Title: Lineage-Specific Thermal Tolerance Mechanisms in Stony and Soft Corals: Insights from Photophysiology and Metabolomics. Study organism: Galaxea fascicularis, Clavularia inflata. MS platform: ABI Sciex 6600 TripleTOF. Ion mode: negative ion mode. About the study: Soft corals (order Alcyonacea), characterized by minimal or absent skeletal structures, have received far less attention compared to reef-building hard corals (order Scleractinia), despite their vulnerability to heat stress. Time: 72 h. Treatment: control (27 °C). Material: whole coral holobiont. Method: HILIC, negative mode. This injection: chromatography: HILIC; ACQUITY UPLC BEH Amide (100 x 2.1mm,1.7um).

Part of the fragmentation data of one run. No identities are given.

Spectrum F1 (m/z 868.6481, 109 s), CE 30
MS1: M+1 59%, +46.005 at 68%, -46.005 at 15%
628.5768(2.03), 764.5800(2.16), 783.6233(9.07), 794.5618(7.59), 808.6349(100.00)

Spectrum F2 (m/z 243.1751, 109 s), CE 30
61.9891(100.00), 62.9896(8.76), 96.9606(46.51)

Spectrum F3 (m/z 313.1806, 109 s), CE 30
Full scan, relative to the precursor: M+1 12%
59.0155(100.00)

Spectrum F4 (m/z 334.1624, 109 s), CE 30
43.0198(49.68), 59.0127(58.20), 61.9918(35.79), 129.0516(34.42), 130.0579(86.43), 141.0552(27.00), 244.1766(71.04), 272.2076(100.00)

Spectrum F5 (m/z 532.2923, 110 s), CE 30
255.2274(11.68), 273.2220(58.94), 317.1974(9.77), 317.2155(6.51), 335.2185(100.00), 352.2147(10.29), 431.3031(11.39), 532.2927(12.65)

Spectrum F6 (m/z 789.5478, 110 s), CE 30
61.9884(100.00), 789.5473(63.43)

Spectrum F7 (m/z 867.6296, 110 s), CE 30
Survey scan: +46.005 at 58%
602.5666(2.52), 620.5621(2.30), 778.5701(6.59), 782.6176(100.00), 793.5452(10.70), 793.5661(2.60), 807.6188(4.38)

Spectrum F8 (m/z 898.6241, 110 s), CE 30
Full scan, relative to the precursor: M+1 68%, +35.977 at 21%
75.0104(3.84), 103.0030(17.98), 170.9952(10.42), 709.5344(16.52), 735.5129(4.80), 735.5417(20.41), 736.5154(13.22), 736.5461(26.44), 736.5745(7.21), 777.5348(2.47), 778.5564(12.35), 779.5748(4.94), 779.6002(17.31), 782.6229(22.30), 793.5719(14.97), 794.5704(7.49), 794.6251(100.00), 812.6424(12.62), 813.6661(3.79), 824.5997(27.98), 836.6128(5.12), 838.6984(2.57), 898.6252(61.04)

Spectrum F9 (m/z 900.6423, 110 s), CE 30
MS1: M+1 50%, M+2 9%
75.0104(2.91), 103.0028(18.40), 116.9300(13.31), 413.2806(4.55), 720.4970(21.02), 722.5158(4.01), 726.5291(6.03), 726.5518(2.01), 726.5745(6.03), 794.6257(2.10), 796.6180(96.39), 796.6504(33.54), 810.6353(6.37), 900.6397(100.00)

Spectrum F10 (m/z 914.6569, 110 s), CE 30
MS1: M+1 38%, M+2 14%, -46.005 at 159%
103.0039(11.64), 116.9364(3.34), 187.0310(3.62), 722.5234(6.52), 796.6227(7.47), 810.6110(3.11), 810.6487(100.00), 810.6886(3.74), 914.6566(86.23)

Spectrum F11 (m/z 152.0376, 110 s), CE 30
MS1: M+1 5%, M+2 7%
79.9576(100.00), 93.9738(17.69), 116.9374(19.74), 122.0364(22.40)

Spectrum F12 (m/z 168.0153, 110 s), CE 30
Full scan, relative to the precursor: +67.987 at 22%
95.9326(100.00)

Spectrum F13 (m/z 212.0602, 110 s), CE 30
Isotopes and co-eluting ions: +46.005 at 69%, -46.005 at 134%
59.0142(100.00), 79.9580(33.03), 138.0225(22.85)

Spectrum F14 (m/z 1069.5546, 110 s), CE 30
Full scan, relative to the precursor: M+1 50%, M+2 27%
778.5719(3.15), 1009.6338(0.69), 1069.5638(100.00)

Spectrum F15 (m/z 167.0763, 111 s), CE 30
121.0301(100.00)

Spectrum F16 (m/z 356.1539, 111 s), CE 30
57.9770(7.09), 59.0181(7.15), 61.9876(5.50), 75.0072(4.03), 114.0162(14.92), 161.0457(29.54), 165.0579(95.70), 320.2289(100.00)

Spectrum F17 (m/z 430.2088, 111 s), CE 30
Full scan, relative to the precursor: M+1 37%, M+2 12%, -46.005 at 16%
57.9765(2.18), 61.9885(100.00), 137.0608(3.35)

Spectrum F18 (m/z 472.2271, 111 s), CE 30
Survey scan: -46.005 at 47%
61.9890(100.00), 472.2303(89.01)

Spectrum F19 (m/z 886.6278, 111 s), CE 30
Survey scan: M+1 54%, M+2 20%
75.0092(3.30), 103.0039(17.92), 116.9252(3.13), 712.5366(2.84), 712.5598(2.44), 766.5621(6.74), 782.5609(5.09), 782.6131(100.00), 782.7100(3.41), 792.6072(4.28), 886.6203(51.32)

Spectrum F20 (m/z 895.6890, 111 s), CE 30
733.5071(5.95), 776.5388(12.24), 777.5578(3.06), 782.5903(24.58), 782.6570(9.22), 791.5839(21.63), 810.6475(84.42), 821.5607(9.44), 821.5913(100.00), 833.5811(25.37)

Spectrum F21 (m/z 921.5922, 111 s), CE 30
724.5389(100.00), 847.6135(56.42)

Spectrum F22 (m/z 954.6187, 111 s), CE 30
170.9951(75.88), 187.0207(58.15), 464.3283(100.00), 780.5757(43.21), 782.6158(86.57), 894.6772(69.38)

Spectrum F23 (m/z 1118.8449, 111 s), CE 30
351.2110(3.94), 750.5441(11.52), 782.5939(32.35), 782.6146(100.00), 782.6512(47.07), 783.6068(26.49), 783.6310(5.89), 1118.8386(59.77)

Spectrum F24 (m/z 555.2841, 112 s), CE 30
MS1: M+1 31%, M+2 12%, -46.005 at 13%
225.0066(0.73), 555.2844(100.00)

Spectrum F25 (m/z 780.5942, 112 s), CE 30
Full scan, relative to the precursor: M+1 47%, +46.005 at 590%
179.0575(0.51), 303.2158(0.67), 303.2371(2.09), 317.2016(0.86), 327.2985(0.52), 331.2602(2.10), 574.5046(1.38), 600.4990(0.94), 600.5317(2.47), 730.5610(1.04), 754.5803(8.12), 754.6063(2.51), 762.4980(1.86), 778.1158(1.07), 780.5937(100.00)

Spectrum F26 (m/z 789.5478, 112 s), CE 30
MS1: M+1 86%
61.9890(100.00), 602.5482(3.81), 729.5468(2.80), 729.5708(5.12), 782.6171(45.19), 789.5433(56.05)

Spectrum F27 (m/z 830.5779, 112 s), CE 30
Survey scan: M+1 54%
61.9892(5.11), 103.0014(6.27), 301.2132(2.39), 303.2365(3.77), 709.4968(4.19), 710.5013(3.15), 726.5195(2.39), 726.5485(34.79), 753.5615(2.70), 755.5814(2.71), 756.5853(26.32), 768.5909(7.09), 770.6026(2.19), 778.5601(9.34), 778.5894(6.87), 780.5917(100.00), 783.6127(4.41), 784.6128(2.20), 794.6125(3.88), 794.6301(8.60), 797.6487(2.22), 812.5834(4.49), 830.5814(81.88)

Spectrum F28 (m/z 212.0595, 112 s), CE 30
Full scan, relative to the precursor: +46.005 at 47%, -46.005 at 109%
59.0147(100.00), 79.9583(34.91), 138.0236(30.69)

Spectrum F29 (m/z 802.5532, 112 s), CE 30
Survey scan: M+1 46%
303.2275(3.85), 728.5746(2.33), 750.5420(6.45), 752.5604(100.00), 768.5939(2.40), 784.5314(2.15), 802.5546(13.59)

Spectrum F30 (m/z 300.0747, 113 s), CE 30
61.9899(11.48), 75.0081(50.54), 95.9528(100.00), 96.9611(9.58), 103.0052(29.61), 137.9968(39.97), 182.0450(52.49), 196.0623(27.22), 224.0297(72.75)

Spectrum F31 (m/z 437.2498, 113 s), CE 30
59.0149(5.06), 61.9864(2.59), 75.0087(7.13), 103.0005(11.69), 112.0418(6.97), 120.9932(10.86), 121.0071(10.86), 135.0297(30.62), 203.1778(9.39), 231.0275(10.01), 257.2385(15.84), 301.2152(100.00), 319.2289(11.77), 322.1238(11.82)

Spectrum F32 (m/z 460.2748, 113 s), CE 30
61.9892(100.00), 167.0727(28.98), 307.1906(43.65), 403.2587(90.04)

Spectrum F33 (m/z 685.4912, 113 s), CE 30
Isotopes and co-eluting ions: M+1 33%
578.2361(100.00)

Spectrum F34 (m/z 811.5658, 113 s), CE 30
84.0104(2.75), 179.0573(4.59), 546.4872(3.00), 546.5118(2.00), 631.5784(4.31), 726.5526(100.00), 748.5187(12.89), 750.5258(2.35), 750.5560(5.28), 751.5561(35.23), 752.5744(3.52), 762.5406(26.61), 793.5359(15.09)

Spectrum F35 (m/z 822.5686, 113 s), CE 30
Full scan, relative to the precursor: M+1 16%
301.2211(5.08), 331.2712(5.32), 737.4602(7.94), 748.5137(24.00), 748.5398(100.00), 781.5984(8.17), 804.4371(41.46), 811.6592(8.33), 822.5720(67.09)

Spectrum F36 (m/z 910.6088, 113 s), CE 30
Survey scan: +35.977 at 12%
116.9307(5.99), 143.0350(15.45), 143.0769(4.42), 253.2199(2.94), 275.2017(6.12), 276.2048(4.60), 379.1206(3.59), 397.1449(16.55), 633.3571(4.64), 652.3779(11.79), 656.3840(4.73), 721.4702(14.87), 747.5033(5.05), 748.5050(12.62), 752.5541(100.00), 836.6507(10.68), 864.6027(5.43), 910.6033(41.77)

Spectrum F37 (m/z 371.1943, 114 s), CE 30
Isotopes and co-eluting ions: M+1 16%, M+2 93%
59.0133(20.98), 101.0238(3.92), 165.0560(15.04), 173.0185(10.27), 189.0591(5.37), 218.1706(11.53), 219.1740(5.78), 255.2051(49.88), 273.2219(100.00)

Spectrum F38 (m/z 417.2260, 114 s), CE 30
59.0150(36.38), 61.9865(9.32), 133.0687(3.03), 147.0802(3.19), 191.1021(3.63), 237.1123(12.15), 255.2321(63.04), 273.2223(100.00), 317.2098(14.05), 317.2225(14.05), 335.2080(19.26), 335.2257(14.45), 339.1846(4.84), 339.2034(14.54), 381.2556(10.27), 381.2728(51.37)

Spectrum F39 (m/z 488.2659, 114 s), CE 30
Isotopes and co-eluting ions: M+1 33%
113.0937(2.87), 199.1008(2.28), 219.1781(3.99), 243.2052(3.36), 251.2030(4.27), 255.2056(6.89), 263.2055(5.25), 273.2220(100.00), 277.2121(3.59), 291.2159(4.14), 291.2383(9.20), 299.2028(22.84), 317.2144(24.00), 335.2218(89.31)

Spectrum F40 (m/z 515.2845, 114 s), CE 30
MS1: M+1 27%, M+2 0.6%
255.2093(3.64), 273.2227(40.33), 299.2005(3.30), 317.2111(12.18), 335.2216(100.00)

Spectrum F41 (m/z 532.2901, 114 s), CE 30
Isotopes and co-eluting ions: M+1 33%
182.0509(17.79), 273.2206(90.28), 299.1977(53.76), 317.2123(20.13), 317.2238(16.77), 335.2214(100.00), 335.2414(10.35), 352.2204(31.81), 379.2558(11.00), 532.2842(13.04)

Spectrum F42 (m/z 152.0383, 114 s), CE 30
79.9592(100.00), 122.0395(9.54)

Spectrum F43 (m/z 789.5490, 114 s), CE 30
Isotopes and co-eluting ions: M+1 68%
61.9889(100.00), 546.5052(3.50), 564.4916(4.68), 726.5240(2.02), 726.5567(32.62), 727.5607(3.54), 729.5505(10.63), 751.5537(4.11), 789.5390(28.05)

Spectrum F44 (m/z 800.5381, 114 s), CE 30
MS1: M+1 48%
301.2143(3.38), 464.3150(3.91), 726.5117(3.49), 726.5491(23.41), 726.6006(3.49), 740.5406(2.82), 740.5859(4.94), 741.5281(2.12), 750.5428(100.00), 750.5812(6.65), 782.4696(4.35), 800.5449(24.21)

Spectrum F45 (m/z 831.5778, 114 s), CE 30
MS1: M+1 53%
61.9884(13.88), 103.0023(14.04), 307.2619(2.61), 331.2610(5.42), 710.5067(3.97), 710.5386(5.95), 711.5103(11.91), 726.5569(5.35), 727.5233(5.35), 727.5556(49.51), 750.5318(4.08), 750.5604(5.44), 756.5815(5.46), 757.5672(8.87), 757.6007(21.85), 757.6577(5.46), 769.5733(8.26), 779.5510(5.54), 779.5839(15.23), 780.5930(6.93), 781.5939(100.00), 790.5413(6.98), 813.5894(16.98), 831.5872(55.76)

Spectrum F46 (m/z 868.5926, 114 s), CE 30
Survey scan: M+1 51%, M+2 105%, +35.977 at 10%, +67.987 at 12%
303.2235(2.89), 705.4860(7.62), 706.4874(7.97), 706.5100(3.73), 734.5041(2.42), 749.5232(2.27), 764.5612(17.18), 791.5339(5.20), 793.5717(4.67), 794.5727(100.00), 806.5476(3.81), 808.6093(8.16), 809.5289(3.27)

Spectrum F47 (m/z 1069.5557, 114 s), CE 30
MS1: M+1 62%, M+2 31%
1069.5640(100.00)

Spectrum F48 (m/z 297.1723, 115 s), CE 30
41.9997(16.42), 59.0160(77.88), 61.9869(99.76), 111.0821(80.13), 116.9282(82.18), 173.0656(100.00)

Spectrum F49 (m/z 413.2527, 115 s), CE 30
43.0197(10.13), 59.0106(5.93), 59.0174(4.45), 61.9895(12.16), 71.0153(19.52), 81.0308(13.90), 99.0065(7.68), 99.0465(5.76), 109.0623(24.19), 112.9848(20.52), 139.0784(9.11), 155.0776(14.42), 155.1039(4.81), 167.1077(9.98), 174.0120(5.09), 175.1152(5.11), 177.1228(15.42), 183.1052(100.00), 233.1225(11.79), 293.1822(6.61), 325.2008(20.89)

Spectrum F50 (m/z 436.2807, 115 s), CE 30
61.9883(94.58), 78.9568(25.51), 140.0142(33.98), 182.0478(64.60), 196.0367(80.42), 239.2472(74.07), 436.2792(100.00)

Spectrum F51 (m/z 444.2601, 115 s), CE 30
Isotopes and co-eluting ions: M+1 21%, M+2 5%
61.9898(100.00)
